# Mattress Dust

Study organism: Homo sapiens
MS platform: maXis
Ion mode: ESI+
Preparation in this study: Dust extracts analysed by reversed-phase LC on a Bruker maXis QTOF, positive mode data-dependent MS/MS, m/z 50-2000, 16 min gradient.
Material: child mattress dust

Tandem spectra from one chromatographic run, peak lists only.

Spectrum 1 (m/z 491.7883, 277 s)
{"msms": [[469.249, 31], [277.100, 28], [233.066, 28], [218.094, 30], [177.109, 77], [174.072, 27], [166.089, 35], [144.075, 39], [133.084, 100]]}

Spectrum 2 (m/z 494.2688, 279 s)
{"msms": [[494.270, 100], [198.145, 20], [177.110, 11], [166.093, 9], [133.086, 19]]}

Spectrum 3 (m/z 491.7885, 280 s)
{"msms": [[473.788, 57], [382.212, 52], [133.085, 100]]}

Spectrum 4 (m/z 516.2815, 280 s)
{"msms": [[516.281, 100], [513.774, 13], [513.275, 7], [513.242, 4], [198.151, 5], [191.126, 4], [177.110, 8], [174.070, 4], [166.091, 5], [144.075, 4], [133.084, 8]]}

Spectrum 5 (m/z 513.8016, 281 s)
{"msms": [[196.078, 44], [144.078, 86], [133.086, 100]]}

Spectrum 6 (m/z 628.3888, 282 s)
{"msms": [[628.392, 8], [625.336, 5], [612.388, 4], [611.384, 4], [610.382, 11], [458.297, 4], [434.278, 4], [390.245, 4], [346.221, 8], [302.193, 5], [258.158, 4], [215.146, 17], [214.142, 100], [196.132, 29]]}

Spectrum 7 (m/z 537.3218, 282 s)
{"msms": [[537.322, 100], [535.804, 5], [535.289, 8], [177.108, 6], [166.088, 6], [144.075, 7], [133.085, 7]]}

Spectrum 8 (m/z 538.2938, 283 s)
{"msms": [[538.296, 100], [536.288, 5], [535.793, 7], [535.288, 4], [177.107, 6], [144.074, 4], [133.084, 7]]}

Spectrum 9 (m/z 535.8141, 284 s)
{"msms": [[533.243, 47], [233.064, 50], [177.113, 92], [166.089, 49], [144.076, 57], [133.087, 100]]}

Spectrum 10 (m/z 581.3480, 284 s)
{"msms": [[581.349, 100], [579.337, 4], [214.141, 4]]}

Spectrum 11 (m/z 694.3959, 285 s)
{"msms": [[694.398, 100], [214.142, 2]]}

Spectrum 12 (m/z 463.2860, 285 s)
{"msms": [[463.285, 100], [461.238, 20], [228.157, 5]]}

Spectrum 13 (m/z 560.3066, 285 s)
{"msms": [[560.306, 100], [557.802, 8], [557.301, 7], [177.110, 9], [166.091, 7], [133.087, 6]]}

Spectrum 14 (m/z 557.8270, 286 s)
{"msms": [[188.100, 56], [177.108, 100], [144.074, 62], [133.088, 76]]}

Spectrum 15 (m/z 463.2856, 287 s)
{"msms": [[463.285, 100], [461.751, 5], [461.237, 10]]}

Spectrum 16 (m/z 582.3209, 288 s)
{"msms": [[582.320, 100], [579.806, 4], [579.311, 4], [166.087, 4], [144.076, 9], [133.086, 7]]}

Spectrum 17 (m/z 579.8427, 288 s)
{"msms": [[177.108, 43], [166.086, 64], [144.074, 100], [133.085, 60]]}

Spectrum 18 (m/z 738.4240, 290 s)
{"msms": [[738.424, 100]]}

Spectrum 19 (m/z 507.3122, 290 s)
{"msms": [[507.312, 100], [505.261, 12], [228.160, 4]]}

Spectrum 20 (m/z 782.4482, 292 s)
{"msms": [[782.450, 100], [214.144, 4]]}

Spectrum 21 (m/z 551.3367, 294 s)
{"msms": [[551.340, 100], [549.290, 8]]}

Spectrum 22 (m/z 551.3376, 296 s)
{"msms": [[551.338, 100], [549.291, 14]]}

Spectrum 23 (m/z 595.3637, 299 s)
{"msms": [[595.365, 100], [593.310, 14]]}

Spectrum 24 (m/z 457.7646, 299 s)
{"msms": [[456.248, 100], [404.728, 25], [382.718, 47], [372.716, 31], [196.130, 43], [189.046, 23]]}

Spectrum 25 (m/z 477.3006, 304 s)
{"msms": [[477.302, 100], [242.172, 19], [224.163, 9], [177.108, 6], [133.081, 6]]}

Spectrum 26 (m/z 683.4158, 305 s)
{"msms": [[683.417, 100], [681.364, 13]]}

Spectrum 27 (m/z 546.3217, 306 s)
{"msms": [[546.323, 100]]}

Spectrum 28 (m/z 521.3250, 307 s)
{"msms": [[521.327, 100], [242.172, 8], [224.162, 6], [177.113, 6], [144.075, 10], [133.084, 10], [102.068, 6]]}

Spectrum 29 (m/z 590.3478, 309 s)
{"msms": [[590.350, 100], [243.180, 5]]}

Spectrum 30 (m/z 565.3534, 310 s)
{"msms": [[565.355, 100], [242.172, 13], [188.102, 6], [177.111, 20], [144.075, 9], [133.086, 15]]}

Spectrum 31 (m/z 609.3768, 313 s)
{"msms": [[609.376, 100], [242.173, 17], [224.157, 5]]}

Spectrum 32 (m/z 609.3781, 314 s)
{"msms": [[609.380, 100], [305.149, 5], [242.169, 5], [221.133, 5], [210.111, 7], [177.112, 8], [166.088, 6], [144.076, 10], [124.078, 5]]}

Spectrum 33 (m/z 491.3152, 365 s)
{"msms": [[491.803, 6], [491.315, 100]]}

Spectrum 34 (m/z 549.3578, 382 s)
{"msms": [[549.359, 100]]}

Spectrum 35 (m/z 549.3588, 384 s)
{"msms": [[549.359, 100], [547.352, 3], [546.357, 3]]}

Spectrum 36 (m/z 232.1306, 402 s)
{"msms": [[232.131, 6], [205.103, 3], [204.098, 16], [203.092, 35], [202.081, 3], [189.072, 12], [188.068, 100], [176.104, 5], [175.096, 17], [175.060, 2], [161.077, 3], [160.074, 28], [132.058, 2], [131.048, 2]]}

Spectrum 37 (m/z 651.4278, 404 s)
{"msms": [[651.428, 100], [133.085, 2]]}

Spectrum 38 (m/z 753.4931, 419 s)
{"msms": [[753.494, 100]]}

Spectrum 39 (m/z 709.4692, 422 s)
{"msms": [[709.469, 100]]}

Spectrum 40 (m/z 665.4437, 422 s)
{"msms": [[665.443, 100], [133.088, 2]]}

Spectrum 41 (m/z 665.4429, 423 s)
{"msms": [[665.444, 100]]}

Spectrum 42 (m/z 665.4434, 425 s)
{"msms": [[665.444, 100]]}

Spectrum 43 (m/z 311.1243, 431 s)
{"msms": [[269.261, 10], [268.261, 100], [211.202, 4], [109.102, 2], [95.088, 2]]}

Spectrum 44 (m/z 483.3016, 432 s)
{"msms": [[483.299, 100], [226.213, 5], [173.148, 6]]}

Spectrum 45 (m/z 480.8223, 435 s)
{"msms": [[451.272, 81], [306.276, 100], [177.111, 85], [173.153, 71]]}

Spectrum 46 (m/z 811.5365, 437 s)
{"msms": [[811.537, 100]]}

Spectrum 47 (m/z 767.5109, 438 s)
{"msms": [[767.511, 100]]}

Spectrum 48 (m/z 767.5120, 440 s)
{"msms": [[767.510, 100], [767.378, 4]]}

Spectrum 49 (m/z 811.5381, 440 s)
{"msms": [[811.538, 100], [811.403, 5]]}

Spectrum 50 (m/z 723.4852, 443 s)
{"msms": [[723.485, 100], [306.277, 2]]}

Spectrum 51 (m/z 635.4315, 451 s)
{"msms": [[635.432, 100], [322.267, 3]]}

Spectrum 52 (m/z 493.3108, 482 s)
{"msms": [[493.311, 100], [381.183, 1], [259.107, 1], [255.251, 3], [254.244, 14], [199.088, 1], [155.064, 1], [142.061, 2]]}

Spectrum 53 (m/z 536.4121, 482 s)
{"msms": [[326.211, 5], [255.249, 15], [254.245, 100]]}

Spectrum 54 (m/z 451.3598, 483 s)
{"msms": [[449.284, 100], [337.156, 4], [255.246, 14], [254.245, 24], [186.083, 5], [127.037, 6]]}

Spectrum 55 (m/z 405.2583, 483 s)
{"msms": [[405.257, 100], [293.132, 5], [255.247, 10], [254.244, 45]]}

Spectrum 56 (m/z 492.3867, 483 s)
{"msms": [[282.188, 7], [255.247, 29], [254.245, 100]]}

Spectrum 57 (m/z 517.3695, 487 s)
{"msms": [[517.370, 100], [515.373, 7], [514.371, 12], [227.201, 5], [173.152, 6]]}

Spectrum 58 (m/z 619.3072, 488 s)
{"msms": [[619.309, 100], [617.363, 4], [539.352, 2], [500.363, 3], [499.362, 9]]}

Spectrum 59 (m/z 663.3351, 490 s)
{"msms": [[663.335, 100], [583.388, 1], [563.394, 1], [544.388, 1], [543.387, 5], [133.084, 1]]}

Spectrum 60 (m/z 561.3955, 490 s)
{"msms": [[561.394, 100], [559.356, 4]]}

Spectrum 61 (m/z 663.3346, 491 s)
{"msms": [[663.335, 100], [661.391, 1], [583.366, 1], [563.406, 1], [561.401, 1], [544.391, 2], [543.383, 4], [177.109, 1], [133.086, 1]]}

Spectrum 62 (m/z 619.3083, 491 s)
{"msms": [[619.308, 100], [617.371, 3], [500.365, 3], [499.360, 7], [177.110, 2], [169.194, 3], [133.087, 11], [124.994, 3]]}

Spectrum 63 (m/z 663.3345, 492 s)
{"msms": [[663.333, 100], [661.406, 3], [661.358, 3], [622.398, 3], [583.433, 3], [563.395, 4], [543.383, 8], [257.244, 2], [177.110, 6], [133.084, 7]]}

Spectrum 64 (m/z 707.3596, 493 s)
{"msms": [[707.360, 100], [608.424, 2], [607.430, 5], [606.429, 3], [605.417, 2], [587.413, 3], [221.133, 1], [133.084, 1]]}

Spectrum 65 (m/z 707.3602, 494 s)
{"msms": [[707.359, 100], [704.498, 3], [607.428, 4], [606.422, 5], [605.426, 3], [587.402, 2], [177.114, 3], [133.086, 4]]}

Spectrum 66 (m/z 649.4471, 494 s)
{"msms": [[649.447, 100], [600.378, 6], [280.257, 4]]}

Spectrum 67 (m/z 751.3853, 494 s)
{"msms": [[751.385, 100], [652.450, 3], [651.450, 4], [650.456, 5], [649.446, 6], [631.437, 3], [133.084, 4]]}

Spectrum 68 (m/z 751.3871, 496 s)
{"msms": [[751.388, 100], [651.446, 6], [650.450, 5]]}

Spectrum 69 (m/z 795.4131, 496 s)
{"msms": [[795.415, 100], [695.486, 5]]}

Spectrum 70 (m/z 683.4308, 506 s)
{"msms": [[683.430, 100], [133.088, 3]]}

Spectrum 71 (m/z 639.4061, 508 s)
{"msms": [[639.406, 100], [553.289, 3]]}

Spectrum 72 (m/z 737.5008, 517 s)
{"msms": [[737.501, 100]]}

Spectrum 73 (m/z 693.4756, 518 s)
{"msms": [[693.476, 100], [693.343, 1]]}

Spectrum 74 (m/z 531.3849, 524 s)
{"msms": [[531.385, 100]]}

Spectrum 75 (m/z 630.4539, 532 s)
{"msms": [[630.453, 100], [282.272, 5], [227.202, 6]]}

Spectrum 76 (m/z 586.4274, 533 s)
{"msms": [[586.427, 100], [284.283, 2]]}

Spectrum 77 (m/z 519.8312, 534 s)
{"msms": [[519.830, 62], [517.366, 69], [359.202, 17], [333.184, 8], [283.280, 28], [282.276, 100], [188.101, 8], [162.985, 22], [160.972, 8], [133.085, 9]]}

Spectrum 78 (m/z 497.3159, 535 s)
{"msms": [[497.315, 100], [481.259, 4], [399.263, 3], [377.204, 5], [144.075, 5], [133.085, 14]]}

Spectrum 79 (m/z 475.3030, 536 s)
{"msms": [[475.303, 45], [473.341, 22], [473.225, 4], [472.231, 3], [385.253, 3], [377.205, 2], [289.163, 3], [284.285, 3], [283.278, 20], [282.276, 100], [239.160, 3], [238.161, 5], [177.112, 4], [144.074, 6]]}

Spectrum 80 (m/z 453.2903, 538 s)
{"msms": [[453.288, 100], [371.300, 23], [370.294, 51], [369.294, 38], [333.183, 14], [133.080, 14]]}

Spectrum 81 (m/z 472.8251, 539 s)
{"msms": [[471.232, 100], [282.277, 34], [142.938, 11]]}

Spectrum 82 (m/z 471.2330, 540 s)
{"msms": [[471.234, 100], [391.267, 5], [142.937, 21]]}

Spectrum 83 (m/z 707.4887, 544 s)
{"msms": [[707.488, 100]]}

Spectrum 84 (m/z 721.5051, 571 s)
{"msms": [[721.505, 100], [283.267, 3]]}

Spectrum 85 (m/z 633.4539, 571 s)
{"msms": [[633.453, 100]]}

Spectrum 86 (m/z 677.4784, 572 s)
{"msms": [[677.479, 100], [283.260, 2]]}

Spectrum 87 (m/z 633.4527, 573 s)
{"msms": [[633.452, 100], [631.449, 3]]}

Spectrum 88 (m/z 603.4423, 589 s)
{"msms": [[603.444, 100], [602.391, 5]]}

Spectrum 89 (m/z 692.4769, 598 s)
{"msms": [[333.184, 91], [177.115, 95], [166.091, 100]]}

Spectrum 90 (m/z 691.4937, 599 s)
{"msms": [[691.494, 100]]}

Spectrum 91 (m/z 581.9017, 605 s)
{"msms": [[377.224, 6], [333.180, 6], [311.291, 5], [284.262, 20], [283.260, 100], [255.229, 10], [188.099, 7], [177.111, 20], [166.086, 8], [144.076, 5], [133.085, 16]]}
